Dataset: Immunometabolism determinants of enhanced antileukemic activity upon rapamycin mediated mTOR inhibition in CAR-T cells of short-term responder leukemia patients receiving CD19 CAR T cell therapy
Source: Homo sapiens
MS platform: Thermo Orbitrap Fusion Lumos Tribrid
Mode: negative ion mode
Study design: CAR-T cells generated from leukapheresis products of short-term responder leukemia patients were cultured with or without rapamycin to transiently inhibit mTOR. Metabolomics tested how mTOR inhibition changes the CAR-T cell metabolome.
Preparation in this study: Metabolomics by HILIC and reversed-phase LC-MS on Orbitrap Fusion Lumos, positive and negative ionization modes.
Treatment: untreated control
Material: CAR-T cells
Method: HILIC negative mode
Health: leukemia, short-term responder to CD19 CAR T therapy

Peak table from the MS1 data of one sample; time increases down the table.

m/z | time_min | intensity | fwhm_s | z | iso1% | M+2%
202.0414 | 10.70 | 6.0e4 | 4 | - | - | -
438.0854 | 10.70 | 5.0e4 | 3 | - | - | -
639.0648 | 10.70 | 4.9e4 | 5 | 1 | 43 | -
286.0538 | 10.70 | 4.8e4 | 4 | - | - | -
206.0219 | 10.71 | 5.5e5 | 4 | 1 | 4 | -
453.0761 | 10.71 | 3.4e5 | 3 | 1 | 14 | -
294.0510 | 10.71 | 3.1e5 | 4 | 1 | 12 | -
264.0718 | 10.71 | 2.2e5 | 3 | - | - | -
290.0038 | 10.71 | 2.1e5 | 3 | - | - | -
460.0672 | 10.71 | 1.8e5 | 4 | 1 | 16 | -
261.0529 | 10.71 | 1.8e5 | 3 | - | - | -
409.1121 | 10.71 | 1.4e5 | 3 | - | - | -
619.0924 | 10.71 | 1.1e5 | 3 | - | - | -
597.1106 | 10.71 | 9.3e4 | 3 | - | - | -
416.1027 | 10.71 | 8.7e4 | 3 | - | - | -
431.0939 | 10.71 | 8.3e4 | 3 | - | - | -
542.0704 | 10.71 | 5.7e4 | 4 | - | - | -
604.1017 | 10.71 | 5.6e4 | 2 | - | - | -
648.0648 | 10.71 | 5.2e4 | 4 | - | - | -
118.0228 | 10.71 | 4.4e4 | 5 | - | - | -
540.0607 | 10.71 | 4.2e4 | 5 | - | - | -
123.9019 | 10.72 | 1.2e5 | 5 | - | - | -
316.0328 | 10.72 | 4.6e4 | 4 | - | - | -
87.0088 | 10.73 | 2.8e5 | 3 | - | - | -
279.0599 | 10.73 | 2.4e5 | 5 | - | - | -
555.0515 | 10.73 | 1.5e5 | 6 | 1 | 21 | -
292.0415 | 10.73 | 1.1e5 | 7 | - | - | -
458.0576 | 10.73 | 8.9e4 | 5 | 1 | 26 | -
211.0417 | 10.73 | 8.3e4 | 6 | - | - | -
302.0006 | 10.73 | 7.6e4 | 2 | - | - | -
213.0129 | 10.74 | 5.2e5 | 2 | - | - | -
124.0074 | 10.74 | 3.2e5 | 7 | - | - | -
374.0446 | 10.74 | 9.9e4 | 7 | 1 | 18 | -
456.0479 | 10.74 | 6.9e4 | 7 | - | - | -
267.0657 | 10.74 | 6.7e4 | 7 | - | - | -
114.9363 | 10.74 | 4.7e4 | 17 | - | - | -
143.9912 | 10.75 | 3.3e5 | 2 | - | - | -
112.9225 | 10.75 | 1.3e5 | 8 | - | - | -
635.0455 | 10.75 | 9.2e4 | 4 | - | - | -
321.0739 | 10.76 | 9.3e4 | 4 | - | - | -
